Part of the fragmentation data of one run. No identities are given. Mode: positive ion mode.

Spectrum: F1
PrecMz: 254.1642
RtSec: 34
msms:
  125.0707: 5
  127.0787: 5
  167.1175: 23
  169.0957: 5
  176.0722: 4
  189.0146: 7
  191.0023: 5
  194.1264: 15
  195.0836: 5
  195.1113: 100
  196.0883: 4
  196.1160: 42
  212.9714: 5
  213.9256: 4
  233.0499: 4
  237.1386: 9
  238.0758: 6
  254.1602: 83

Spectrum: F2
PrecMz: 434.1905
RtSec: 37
msms:
  125.0618: 6
  125.1059: 6
  127.0870: 10
  161.0252: 9
  164.8262: 7
  169.0951: 23
  193.0080: 6
  201.0675: 13
  202.0741: 10
  273.0929: 6
  282.9187: 6
  304.1176: 6
  330.1151: 7
  332.9342: 10
  350.2357: 7
  354.2107: 7
  392.1791: 8
  434.1899: 100

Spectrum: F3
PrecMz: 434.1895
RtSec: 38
msms:
  112.1189: 11
  146.0933: 11
  169.0946: 23
  201.0715: 18
  205.1121: 9
  240.1709: 14
  241.2197: 10
  248.1019: 9
  250.0673: 9
  263.0808: 9
  272.1458: 11
  274.1558: 9
  278.0041: 10
  301.1743: 12
  306.1252: 14
  323.1522: 17
  350.9320: 13
  434.1923: 100

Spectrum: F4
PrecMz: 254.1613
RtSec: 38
msms:
  107.9061: 3
  118.9902: 3
  120.0785: 2
  125.0670: 3
  141.0148: 3
  167.1197: 6
  174.9884: 3
  195.0589: 3
  195.1137: 96
  196.1175: 16
  206.0139: 2
  215.0553: 5
  225.8763: 2
  230.0289: 4
  233.0548: 2
  237.1389: 5
  254.1599: 100

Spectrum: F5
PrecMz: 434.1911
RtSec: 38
msms:
  83.0506: 8
  127.0889: 10
  127.1222: 10
  145.0437: 8
  151.0854: 8
  159.0610: 9
  166.0867: 14
  169.0980: 10
  184.1368: 9
  201.0672: 9
  222.1609: 8
  240.1712: 11
  269.1966: 7
  289.1648: 10
  392.1799: 9
  393.2639: 10
  416.1733: 8
  434.1918: 100

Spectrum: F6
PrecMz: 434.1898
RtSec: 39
msms:
  115.1245: 4
  144.0108: 4
  159.0592: 6
  169.0976: 18
  172.1500: 4
  183.1116: 5
  229.0349: 5
  241.0295: 5
  257.2000: 5
  305.1465: 4
  323.1540: 7
  329.1865: 5
  350.1015: 4
  368.2345: 9
  383.0664: 4
  394.1858: 5
  416.1806: 4
  434.1882: 100

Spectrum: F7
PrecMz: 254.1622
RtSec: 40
msms:
  101.0623: 3
  125.0699: 16
  138.0638: 4
  152.1083: 3
  154.0461: 4
  164.0325: 4
  167.0906: 3
  167.1165: 3
  168.1201: 4
  177.0129: 3
  181.9340: 3
  182.0112: 4
  185.1068: 3
  195.1129: 100
  196.1161: 15
  208.1078: 3
  211.9268: 3
  254.1595: 86

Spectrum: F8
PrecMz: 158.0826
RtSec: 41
msms:
  95.9751: 7
  97.0037: 6
  106.9915: 9
  112.0742: 7
  112.9761: 9
  114.9768: 7
  116.9781: 6
  125.0024: 29
  128.9511: 6
  134.9792: 7
  135.9905: 7
  142.0685: 5
  143.9849: 11
  146.9617: 6
  151.9610: 7
  153.0017: 17
  153.9563: 7
  158.0813: 100

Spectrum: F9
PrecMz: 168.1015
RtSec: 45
msms:
  84.9617: 8
  102.9743: 3
  113.9688: 7
  120.0812: 22
  121.0851: 100
  122.0872: 6
  125.9870: 5
  126.9718: 8
  151.1027: 4
  162.0038: 5

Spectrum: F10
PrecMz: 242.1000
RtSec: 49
msms:
  84.9631: 6
  140.0525: 6
  140.1322: 10
  145.0506: 5
  159.9801: 8
  162.9313: 7
  176.9536: 6
  208.9950: 11
  224.0874: 6
  232.9411: 6
  237.1015: 5
  242.0986: 100

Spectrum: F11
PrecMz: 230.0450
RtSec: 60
msms:
  83.0896: 10
  128.9578: 7
  154.0834: 6
  158.1358: 5
  179.0589: 11
  213.0749: 7
  214.0672: 8
  214.0996: 11
  228.1249: 8
  230.0439: 100

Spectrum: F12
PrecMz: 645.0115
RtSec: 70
msms:
  180.0448: 27
  267.9586: 32
  321.0327: 43
  350.7769: 28
  398.9986: 29
  408.8975: 32
  481.1970: 29
  498.9965: 32
  503.3890: 32
  518.0268: 32
  547.2678: 38
  570.5712: 33
  572.7764: 38
  598.9059: 35
  601.5745: 29
  622.0357: 27
  641.5040: 54
  645.0192: 100

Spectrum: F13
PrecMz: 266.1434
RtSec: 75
msms:
  83.0818: 8
  95.1300: 8
  134.9441: 5
  155.1162: 4
  166.0890: 12
  230.9529: 5
  239.1610: 4
  266.1398: 100

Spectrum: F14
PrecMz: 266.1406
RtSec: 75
msms:
  95.0634: 6
  101.0562: 7
  111.0802: 7
  113.9085: 5
  148.0776: 8
  154.9456: 11
  166.0881: 22
  175.0126: 13
  189.0844: 5
  206.1128: 7
  220.9913: 6
  225.8869: 7
  238.8878: 7
  246.9780: 5
  249.1025: 8
  250.1123: 9
  255.0719: 10
  266.1387: 100

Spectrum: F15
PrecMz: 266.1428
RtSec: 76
msms:
  93.0714: 34
  101.0584: 60
  142.0829: 38
  166.0863: 100
  168.9201: 22
  199.9955: 25
  206.8865: 20
  226.8696: 25
  227.9070: 23
  248.0833: 18
  264.1242: 24

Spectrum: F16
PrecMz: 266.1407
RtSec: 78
msms:
  85.0350: 13
  113.1360: 10
  129.9926: 8
  145.0912: 7
  148.0771: 7
  166.0888: 62
  167.0975: 11
  190.9640: 7
  220.9565: 12
  233.2476: 8
  246.0303: 8
  264.0363: 6
  266.1378: 100

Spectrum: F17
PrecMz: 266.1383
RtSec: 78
msms:
  101.0576: 22
  123.1138: 9
  134.9026: 9
  148.0725: 8
  159.0132: 8
  166.0872: 47
  167.0876: 11
  177.0438: 7
  181.9311: 5
  185.1080: 12
  190.9647: 9
  195.0202: 6
  195.9709: 7
  237.8951: 6
  242.9212: 10
  244.0306: 7
  247.0948: 9
  266.1388: 100

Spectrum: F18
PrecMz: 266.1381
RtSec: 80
msms:
  97.0194: 8
  101.0574: 8
  113.9616: 6
  137.0749: 7
  166.0858: 100
  167.0914: 12
  204.9424: 7
  211.0265: 7
  212.0680: 8
  212.9934: 7
  231.1399: 8
  233.1254: 7
  239.0257: 6
  250.0679: 7
  252.8803: 6
  257.0356: 8
  261.8737: 7
  266.1405: 72

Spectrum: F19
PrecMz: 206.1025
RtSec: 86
msms:
  115.0526: 4
  118.0664: 19
  130.0649: 10
  132.0862: 10
  142.0658: 3
  143.0722: 11
  144.0793: 9
  146.0615: 44
  147.0615: 5
  159.0865: 5
  160.0429: 5
  170.0579: 12
  188.0711: 100
  189.0736: 23
  199.1436: 6

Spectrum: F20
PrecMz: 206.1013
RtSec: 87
msms:
  91.0557: 3
  118.0648: 11
  127.0585: 4
  132.0804: 3
  143.0739: 7
  144.0801: 6
  146.0599: 48
  147.0665: 4
  149.8275: 5
  159.0931: 10
  160.0767: 3
  169.0712: 4
  170.0630: 13
  187.8266: 4
  188.0710: 100
  189.0622: 4
  189.0802: 6
  194.0509: 4

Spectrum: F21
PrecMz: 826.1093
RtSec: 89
msms:
  142.0668: 9
  170.0614: 7
  188.0540: 7
  188.0716: 19
  205.0989: 40
  206.0968: 10
  249.9241: 8
  274.9368: 8
  393.9587: 7
  399.9237: 12
  415.9604: 12
  478.0136: 9
  540.0079: 7
  573.4037: 10
  612.7350: 7
  619.4083: 9
  622.0320: 100
  623.0278: 12

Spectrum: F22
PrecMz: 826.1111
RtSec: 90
msms:
  188.0717: 25
  203.1464: 7
  205.0968: 29
  206.1027: 14
  246.1096: 11
  303.9017: 7
  304.9797: 7
  452.9470: 7
  477.9944: 10
  480.9837: 10
  539.9969: 10
  558.0351: 7
  622.0302: 100
  623.0291: 11
  723.4973: 14
  747.0248: 6
  748.9385: 7
  804.1801: 7

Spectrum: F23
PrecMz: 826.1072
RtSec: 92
msms:
  81.0256: 8
  83.0216: 10
  118.0657: 9
  205.0981: 13
  230.0349: 9
  245.9352: 17
  250.9252: 10
  409.8362: 9
  420.8764: 8
  539.9919: 11
  590.1688: 9
  622.0282: 100
  623.0383: 15
  637.9666: 10
  644.0069: 21
  717.2504: 9
  718.6605: 10
  748.9442: 10

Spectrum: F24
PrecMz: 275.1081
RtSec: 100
msms:
  139.0242: 59
  155.1090: 39
  157.0981: 43
  166.9765: 53
  188.0710: 47
  192.0980: 53
  215.1149: 100
  231.0796: 45
  233.0572: 67
  236.9325: 35
  246.8943: 37
  252.0016: 51
  252.0920: 59

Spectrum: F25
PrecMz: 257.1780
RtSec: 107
msms:
  89.0612: 25
  107.0720: 2
  133.0876: 15
  134.0913: 3
  149.0404: 3
  151.0827: 2
  152.0685: 2
  177.1126: 2
  189.9438: 3
  195.1247: 4
  203.8707: 3
  210.9793: 2
  213.0988: 3
  217.9417: 3
  239.1491: 100
  240.1531: 12
  241.1625: 3

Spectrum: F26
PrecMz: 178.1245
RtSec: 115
msms:
  91.0559: 11
  102.9717: 6
  118.9191: 6
  119.0509: 10
  131.9724: 4
  136.9328: 10
  160.0772: 5
  167.0275: 5
  178.1234: 100

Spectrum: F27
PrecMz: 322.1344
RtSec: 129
msms:
  85.0267: 2
  115.0750: 2
  166.0855: 2
  193.0497: 2
  248.1477: 2
  250.9736: 3
  261.1277: 3
  262.1312: 9
  277.0957: 9
  299.7551: 2
  312.0866: 2
  319.1360: 3
  320.0970: 3
  320.1391: 100
  322.1378: 11

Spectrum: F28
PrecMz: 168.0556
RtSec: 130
msms:
  84.9592: 11
  115.9577: 4
  117.0389: 6
  125.9883: 4
  126.0425: 6
  133.0343: 3
  139.0542: 4
  144.9585: 3
  146.0390: 4
  148.0572: 6
  150.9670: 3
  151.0977: 4
  162.0139: 4
  163.0362: 4
  168.0563: 100

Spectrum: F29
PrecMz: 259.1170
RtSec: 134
msms:
  84.9614: 19
  129.0993: 6
  144.0780: 5
  185.0612: 7
  188.0768: 6
  189.0426: 7
  192.0934: 7
  201.0613: 8
  201.1105: 8
  207.0562: 12
  212.0490: 5
  237.9803: 6
  240.0580: 8
  242.9316: 15
  243.1184: 8
  253.0553: 7
  259.1161: 100

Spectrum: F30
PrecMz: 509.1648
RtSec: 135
msms:
  95.0841: 8
  156.9812: 9
  159.0410: 9
  185.0254: 8
  199.1514: 8
  238.0434: 7
  269.0997: 7
  305.1606: 9
  312.1174: 9
  347.0919: 8
  349.0561: 9
  361.1508: 9
  416.9973: 7
  427.6711: 7
  475.1745: 7
  507.2027: 8
  507.2574: 12
  509.1636: 100

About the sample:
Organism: Homo sapiens
Instrument: maXis impact HD
Sample: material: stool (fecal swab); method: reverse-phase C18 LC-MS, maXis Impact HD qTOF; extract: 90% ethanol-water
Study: American Gut Phase 1 - Metabolomics
Accession: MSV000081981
